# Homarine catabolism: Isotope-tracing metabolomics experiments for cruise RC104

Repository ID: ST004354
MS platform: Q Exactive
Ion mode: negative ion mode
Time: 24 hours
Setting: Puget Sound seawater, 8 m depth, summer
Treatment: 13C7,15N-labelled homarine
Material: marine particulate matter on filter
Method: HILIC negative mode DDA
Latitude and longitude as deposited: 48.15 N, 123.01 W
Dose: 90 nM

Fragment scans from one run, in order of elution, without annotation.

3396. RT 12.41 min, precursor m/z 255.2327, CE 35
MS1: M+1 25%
strong (>30%): 255.2330
weak (<5%): 133.0514

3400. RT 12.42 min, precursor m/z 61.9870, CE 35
strong (>30%): 61.9872
medium (5-30%): 61.9952

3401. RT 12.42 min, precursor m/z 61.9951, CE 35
strong (>30%): 61.9872
medium (5-30%): 61.9952

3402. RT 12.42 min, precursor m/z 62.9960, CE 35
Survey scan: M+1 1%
strong (>30%): 62.9962
weak (<5%): 60.9920

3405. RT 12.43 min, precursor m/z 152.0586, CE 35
strong (>30%): 107.0654 134.0482 152.0589

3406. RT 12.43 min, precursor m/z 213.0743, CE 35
strong (>30%): 213.0782
medium (5-30%): 64.9691 149.1157 63.9613 147.1000
weak (<5%): 142.0042 141.0006 92.0494 93.0527 136.0429 157.0153 65.9685 137.0464 156.0116

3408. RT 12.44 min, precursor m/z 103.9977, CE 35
strong (>30%): 74.0235 60.0079 72.0079
medium (5-30%): 70.9381 64.9604

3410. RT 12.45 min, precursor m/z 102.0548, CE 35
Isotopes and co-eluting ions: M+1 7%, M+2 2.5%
strong (>30%): 102.0548
medium (5-30%): 73.0283
weak (<5%): 61.9871 84.0441 70.0975 63.0880

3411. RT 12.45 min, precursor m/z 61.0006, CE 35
strong (>30%): 60.9919

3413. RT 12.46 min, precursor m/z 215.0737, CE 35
strong (>30%): 215.0738
medium (5-30%): 66.9649 149.1157 65.9571 147.1000 148.9610 78.9579
weak (<5%): 143.9999 144.0082 142.9965 93.0528 92.0495 159.0111 138.0387

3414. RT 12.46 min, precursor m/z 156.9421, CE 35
strong (>30%): 90.9701
medium (5-30%): 93.0527 156.9424
weak (<5%): 92.0493 130.0399 74.9925

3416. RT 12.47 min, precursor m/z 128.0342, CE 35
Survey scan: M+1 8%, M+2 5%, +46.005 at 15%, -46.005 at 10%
strong (>30%): 128.0343
weak (<5%): 82.0286 79.9562 84.0440

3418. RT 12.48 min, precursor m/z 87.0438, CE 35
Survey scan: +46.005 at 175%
strong (>30%): 87.0440
medium (5-30%): 78.3459 72.9730
weak (<5%): 54.8252

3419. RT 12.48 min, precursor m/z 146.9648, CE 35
strong (>30%): 103.0520 103.0582 129.0313 61.9872 129.0376
medium (5-30%): 102.0549
weak (<5%): 87.0076 85.0282

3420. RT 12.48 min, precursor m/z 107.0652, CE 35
strong (>30%): 65.0133
medium (5-30%): 103.9191 107.0654 66.0086
weak (<5%): 65.9973 64.0055

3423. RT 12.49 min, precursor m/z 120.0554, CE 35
strong (>30%): 120.0556
medium (5-30%): 61.9872 73.3387
weak (<5%): 73.4167 104.5552 73.3483 80.1566 64.6381 68.6156 80.2705 90.4504 94.3336 80.2731 66.7191

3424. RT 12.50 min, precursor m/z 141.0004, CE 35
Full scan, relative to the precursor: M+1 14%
strong (>30%): 74.9926
medium (5-30%): 141.0005 63.9613
weak (<5%): 72.9305

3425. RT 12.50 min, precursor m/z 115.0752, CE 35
strong (>30%): 115.0753
medium (5-30%): 71.0126 71.0491 73.0396 74.9926 63.0085 103.0305 97.9301 51.0177

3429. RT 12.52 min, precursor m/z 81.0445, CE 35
strong (>30%): 81.0446
medium (5-30%): 65.0133 78.9579
weak (<5%): 64.0181 69.8819 67.0088

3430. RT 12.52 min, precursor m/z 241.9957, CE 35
strong (>30%): 202.0030
medium (5-30%): 241.9958 174.0079 155.9971 183.9921 171.9924 153.9815
weak (<5%): 195.9901 127.9657 221.1513 239.9799 199.9873

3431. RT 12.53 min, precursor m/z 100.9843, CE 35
strong (>30%): 58.0286 56.9946 60.9919
medium (5-30%): 57.0334

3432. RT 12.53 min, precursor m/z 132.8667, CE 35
strong (>30%): 132.8669
medium (5-30%): 93.0002
weak (<5%): 74.9896 91.0290 65.0133 92.0244 89.0361 59.9657 106.0402 86.8848 82.9464

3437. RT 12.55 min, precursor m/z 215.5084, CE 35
strong (>30%): 66.9649 149.1155 144.0080 65.9570 147.0999
medium (5-30%): 144.0004 93.0528 142.9964 92.0493 138.0387 139.0419 148.9610 159.0108 78.9579

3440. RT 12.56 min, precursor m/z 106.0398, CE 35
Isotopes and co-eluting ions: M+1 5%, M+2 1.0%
strong (>30%): 106.0399
medium (5-30%): 65.0133 64.0181
weak (<5%): 59.9953 103.9191 102.9221 64.9591

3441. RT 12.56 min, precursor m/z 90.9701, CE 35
strong (>30%): 90.9702
medium (5-30%): 74.9896
weak (<5%): 50.0024 59.9661

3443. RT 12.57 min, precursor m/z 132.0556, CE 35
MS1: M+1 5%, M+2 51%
strong (>30%): 132.0557 88.0392 91.0290 67.0290 105.0446
medium (5-30%): 115.0026 71.0126 81.0445 65.0133 93.0002 64.0180 90.0338 77.0135 50.0024

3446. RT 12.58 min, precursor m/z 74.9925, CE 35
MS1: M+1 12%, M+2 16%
strong (>30%): 74.9926
weak (<5%): 59.9661 72.9918

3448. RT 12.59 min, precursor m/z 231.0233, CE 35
strong (>30%): 146.0450 61.9871 128.0343
medium (5-30%): 102.0549 190.9178 231.0238 148.9610 164.9385 213.0002
weak (<5%): 132.8669 73.0006 148.1725 165.1567 162.8515

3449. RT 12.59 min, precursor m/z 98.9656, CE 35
strong (>30%): 82.9529 50.9982 79.9698 70.0568

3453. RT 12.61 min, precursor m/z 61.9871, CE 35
strong (>30%): 61.9872
medium (5-30%): 61.9952

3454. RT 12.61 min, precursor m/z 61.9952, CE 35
strong (>30%): 61.9872
medium (5-30%): 61.9952

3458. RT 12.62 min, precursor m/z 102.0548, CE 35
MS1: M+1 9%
strong (>30%): 102.0549
medium (5-30%): 73.0283 61.9872
weak (<5%): 96.0564

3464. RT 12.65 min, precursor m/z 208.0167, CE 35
strong (>30%): 168.0271 208.0168
medium (5-30%): 179.0185 61.9872 100.0392 190.0062
weak (<5%): 161.0077 90.9701 134.9873 140.0321

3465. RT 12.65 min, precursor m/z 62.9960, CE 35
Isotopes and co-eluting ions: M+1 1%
strong (>30%): 62.9962

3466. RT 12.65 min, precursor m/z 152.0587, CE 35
strong (>30%): 107.0653 134.0481 152.0588
weak (<5%): 78.9578

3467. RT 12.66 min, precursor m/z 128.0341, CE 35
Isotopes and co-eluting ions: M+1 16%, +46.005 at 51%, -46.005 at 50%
strong (>30%): 128.0343
medium (5-30%): 75.0580 59.0125 62.0143 60.0139

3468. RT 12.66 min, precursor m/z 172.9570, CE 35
strong (>30%): 154.9465 90.9702 172.9572
medium (5-30%): 132.9835 104.0527
weak (<5%): 132.0556 74.9926 76.9688 155.9462

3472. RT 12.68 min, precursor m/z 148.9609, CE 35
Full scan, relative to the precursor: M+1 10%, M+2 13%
strong (>30%): 148.9610 74.9926
medium (5-30%): 105.0649 131.0443
weak (<5%): 105.0585 104.0554 131.0384 147.1002 65.9975 117.9310 91.9456 73.0268 52.9426

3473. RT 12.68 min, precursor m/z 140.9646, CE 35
strong (>30%): 74.9926
medium (5-30%): 63.9612
weak (<5%): 69.9865 69.8777 73.0610 73.1031 93.0334

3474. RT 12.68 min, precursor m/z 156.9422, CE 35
strong (>30%): 90.9701
medium (5-30%): 93.0527 156.9424
weak (<5%): 74.9926

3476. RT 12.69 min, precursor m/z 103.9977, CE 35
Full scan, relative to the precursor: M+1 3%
strong (>30%): 60.0079
medium (5-30%): 59.9787 70.0707 91.0705 79.9671 74.0235 73.0985

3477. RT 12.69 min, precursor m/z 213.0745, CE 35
strong (>30%): 213.0782
medium (5-30%): 64.9691 149.1156 63.9613 147.1000
weak (<5%): 142.0042 141.0006 93.0528 92.0494 136.0429 157.0155 137.0464 65.9685 148.1124

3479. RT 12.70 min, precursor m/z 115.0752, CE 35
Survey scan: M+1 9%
strong (>30%): 115.0753
medium (5-30%): 74.9926 71.0490 71.0126 73.0394 103.9597 72.9659 89.0133 72.9633 69.0939

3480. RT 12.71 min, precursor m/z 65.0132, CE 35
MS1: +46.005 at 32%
strong (>30%): 65.0133
weak (<5%): 64.0055 64.9692 63.9613

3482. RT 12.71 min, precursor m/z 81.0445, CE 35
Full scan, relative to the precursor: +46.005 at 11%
strong (>30%): 81.0446 78.9578
medium (5-30%): 65.0133 64.0181
weak (<5%): 62.9629 76.9704

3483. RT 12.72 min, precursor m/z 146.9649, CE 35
strong (>30%): 61.9872
medium (5-30%): 87.0075 85.0283 103.0519
weak (<5%): 129.0184 105.0448 103.0581 103.0390 75.0076 129.0376

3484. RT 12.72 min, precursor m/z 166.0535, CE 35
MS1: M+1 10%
strong (>30%): 166.0536 79.9562
weak (<5%): 80.9640 122.0318 122.0236 80.9156 90.0086 124.0505

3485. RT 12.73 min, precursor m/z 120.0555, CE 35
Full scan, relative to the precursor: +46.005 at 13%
strong (>30%): 120.0556
medium (5-30%): 61.9872
weak (<5%): 65.0133 79.0289 94.9918

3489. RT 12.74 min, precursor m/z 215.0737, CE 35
strong (>30%): 215.0738
medium (5-30%): 148.9610 66.9649 149.1156 65.9570 147.0999 144.0081 174.9404
weak (<5%): 143.9998 192.9511 93.0528 142.9963 92.0494 159.0107

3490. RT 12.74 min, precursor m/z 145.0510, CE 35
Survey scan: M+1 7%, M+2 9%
strong (>30%): 118.0400 145.0510
medium (5-30%): 102.0550 128.0344 100.9248 73.0195 54.9418 72.9970 133.8278

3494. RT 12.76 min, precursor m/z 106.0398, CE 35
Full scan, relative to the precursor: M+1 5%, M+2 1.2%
strong (>30%): 106.0399
medium (5-30%): 65.0133 64.0181
weak (<5%): 103.9191 59.9953 87.9242 74.0293 102.9223 73.9250 74.0114 99.8758 94.9599

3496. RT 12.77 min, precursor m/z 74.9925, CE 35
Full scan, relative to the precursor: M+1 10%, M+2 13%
strong (>30%): 74.9926
weak (<5%): 59.9661 72.9919 72.9973

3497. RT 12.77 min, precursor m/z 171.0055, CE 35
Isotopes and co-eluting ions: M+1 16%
strong (>30%): 78.9578
medium (5-30%): 171.0057 96.9685
weak (<5%): 65.0133 144.0558

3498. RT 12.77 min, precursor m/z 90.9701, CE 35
strong (>30%): 90.9701
medium (5-30%): 74.9896
weak (<5%): 50.0024 64.9533 62.0829 70.9640

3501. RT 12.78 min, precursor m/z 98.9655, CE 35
strong (>30%): 72.8750 73.0038 68.0368 72.8906 73.0016 72.0587

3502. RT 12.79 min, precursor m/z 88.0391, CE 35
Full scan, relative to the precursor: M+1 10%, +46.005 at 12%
strong (>30%): 88.0392
medium (5-30%): 70.0785 73.0291
weak (<5%): 81.0005

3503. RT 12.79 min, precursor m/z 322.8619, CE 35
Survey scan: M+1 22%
strong (>30%): 256.8904 296.8827 322.8623
medium (5-30%): 78.9578 96.9683 270.9033
weak (<5%): 300.8803 230.9113 80.0201 76.8879

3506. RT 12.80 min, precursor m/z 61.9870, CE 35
strong (>30%): 61.9871
medium (5-30%): 61.9951

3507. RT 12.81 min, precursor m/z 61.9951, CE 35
strong (>30%): 61.9872
medium (5-30%): 61.9952

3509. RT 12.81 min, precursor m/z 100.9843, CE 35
strong (>30%): 74.9925 56.9947 58.0286 60.9918
medium (5-30%): 73.0013

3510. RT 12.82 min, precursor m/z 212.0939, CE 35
strong (>30%): 64.9691 148.1122 63.9612 141.0006 146.0966
medium (5-30%): 92.0494 136.0428 156.0116
weak (<5%): 93.0334 134.0272

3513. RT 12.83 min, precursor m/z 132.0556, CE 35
strong (>30%): 88.0392
medium (5-30%): 115.0025 91.0289 132.0557 71.0126 67.0290 114.0185
weak (<5%): 105.0446 81.0445 65.0133 89.0362

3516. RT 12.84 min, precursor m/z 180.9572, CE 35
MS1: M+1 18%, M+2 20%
strong (>30%): 74.9926 140.9646
medium (5-30%): 158.9753 93.0335
weak (<5%): 180.9571 137.0233 78.9577 80.9156 61.9871

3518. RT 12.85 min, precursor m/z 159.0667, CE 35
strong (>30%): 78.9177 74.9926 90.9702 74.0227 106.0399 115.0390 92.9661 159.0663
medium (5-30%): 132.0558 65.0133 61.9871 97.0283 85.0283 78.9578

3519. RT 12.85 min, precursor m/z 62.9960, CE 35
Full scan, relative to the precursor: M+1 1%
strong (>30%): 62.9962
weak (<5%): 60.9919

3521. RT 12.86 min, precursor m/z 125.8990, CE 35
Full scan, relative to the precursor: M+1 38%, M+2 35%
strong (>30%): 125.8988
weak (<5%): 70.0366 94.9874 84.0758

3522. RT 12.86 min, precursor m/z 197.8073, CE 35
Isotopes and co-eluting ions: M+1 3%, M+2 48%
strong (>30%): 158.0246 124.0157 90.9701
medium (5-30%): 171.0668 69.9967 104.8654 112.9573

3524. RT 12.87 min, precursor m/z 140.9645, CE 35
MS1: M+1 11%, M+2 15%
strong (>30%): 74.9926
medium (5-30%): 63.9612
weak (<5%): 93.0333 140.9648

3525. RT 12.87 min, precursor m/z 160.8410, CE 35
strong (>30%): 94.9630 80.9156
medium (5-30%): 99.0441 143.0340 101.0233 134.0352 71.0127 103.9191 120.9713 117.0549 87.0440 59.0127 61.9872 65.0134

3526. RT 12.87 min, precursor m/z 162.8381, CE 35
strong (>30%): 56.9946 122.9665 140.9772 121.0509
medium (5-30%): 82.0399 136.0506
weak (<5%): 135.0441 75.0076 65.0132 61.9871 73.0846 146.0352 120.0558 144.1614

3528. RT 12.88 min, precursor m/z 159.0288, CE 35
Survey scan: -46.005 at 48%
strong (>30%): 78.9177 90.9701 74.9926 74.0227 159.0295
medium (5-30%): 92.9663 106.0399 61.9872 65.0134 115.0389 132.0558 97.0283 115.0755 118.0400

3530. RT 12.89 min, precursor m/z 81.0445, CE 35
strong (>30%): 81.0446 78.9579
medium (5-30%): 65.0133 64.0181
weak (<5%): 62.9630

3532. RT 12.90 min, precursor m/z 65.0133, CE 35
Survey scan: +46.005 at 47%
strong (>30%): 65.0133
weak (<5%): 64.0055 64.9690

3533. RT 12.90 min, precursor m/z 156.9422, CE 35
strong (>30%): 90.9701
medium (5-30%): 93.0527 156.9424
weak (<5%): 74.9926

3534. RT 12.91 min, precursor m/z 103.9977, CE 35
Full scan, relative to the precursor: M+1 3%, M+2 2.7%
strong (>30%): 60.0079
medium (5-30%): 82.2931 86.8025 59.6058 55.5707 67.8168 63.9232 88.4588

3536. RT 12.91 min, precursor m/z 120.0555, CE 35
strong (>30%): 120.0556
medium (5-30%): 61.9872 75.0350 94.9919
weak (<5%): 76.0384 79.0290 76.9231

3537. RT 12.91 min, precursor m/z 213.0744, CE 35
strong (>30%): 213.0782
medium (5-30%): 64.9691 149.1157 63.9613 147.1000 142.0042
weak (<5%): 141.0007 93.0527 92.0494 136.0429 157.0154 137.0465 156.0116 65.9685

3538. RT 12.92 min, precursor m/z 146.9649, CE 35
strong (>30%): 61.9872
medium (5-30%): 87.0076 85.0283 129.0184 103.0388 57.0334 101.0232
weak (<5%): 105.0447 75.0077

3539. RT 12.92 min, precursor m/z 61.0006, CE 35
strong (>30%): 60.9919

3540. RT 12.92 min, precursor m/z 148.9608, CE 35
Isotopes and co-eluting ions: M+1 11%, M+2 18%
strong (>30%): 148.9609 74.9926
weak (<5%): 121.0283 75.9935 87.0078 117.1063

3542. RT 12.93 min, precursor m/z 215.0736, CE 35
strong (>30%): 215.0737
medium (5-30%): 148.9610 66.9649 149.1156 65.9570 147.0999 174.9403 143.9998 192.9510
weak (<5%): 144.0080 93.0527 142.9964 138.0386 159.0107

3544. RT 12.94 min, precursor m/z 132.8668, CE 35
strong (>30%): 132.8668
medium (5-30%): 89.0362 93.0001
weak (<5%): 115.0025 89.0425 91.0289 71.0126 74.9896 65.0133 106.0399 88.0391 72.0159 115.0213 105.0446

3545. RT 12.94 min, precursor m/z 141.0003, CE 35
strong (>30%): 74.9926
medium (5-30%): 63.9613 141.0005
weak (<5%): 93.0333 75.9934

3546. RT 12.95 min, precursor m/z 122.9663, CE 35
strong (>30%): 81.0446 56.9946
medium (5-30%): 59.9841 95.0128 82.0288 65.0133 60.9919 58.0286 120.0669 56.9933

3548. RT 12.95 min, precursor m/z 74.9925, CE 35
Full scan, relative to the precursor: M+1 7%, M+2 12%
strong (>30%): 74.9927
weak (<5%): 59.9662

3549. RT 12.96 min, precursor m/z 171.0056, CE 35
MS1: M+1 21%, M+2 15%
strong (>30%): 78.9579
medium (5-30%): 171.0058 96.9685
weak (<5%): 144.0557 65.0133

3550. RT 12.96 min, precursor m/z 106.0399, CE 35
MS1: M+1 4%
strong (>30%): 106.0399
medium (5-30%): 65.0133 64.0181
weak (<5%): 103.9192 59.9953 102.9221 72.9739 79.0288 87.9243

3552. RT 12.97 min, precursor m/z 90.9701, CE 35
strong (>30%): 90.9701
medium (5-30%): 74.9895
weak (<5%): 50.0024

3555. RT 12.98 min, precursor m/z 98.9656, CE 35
strong (>30%): 82.9529 73.1079 73.0512 73.0065 69.9498 72.9604 73.0898 94.8983 94.1308 62.0341

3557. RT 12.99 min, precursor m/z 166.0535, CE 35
strong (>30%): 166.0536 79.9561
weak (<5%): 80.9640 122.0318 124.0508 121.0286 61.9871

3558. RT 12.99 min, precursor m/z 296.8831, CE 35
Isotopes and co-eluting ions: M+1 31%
strong (>30%): 256.8905
medium (5-30%): 230.9111 190.9181 296.8828 214.9333
weak (<5%): 258.9235 188.9535 232.9438 274.8976 74.9927
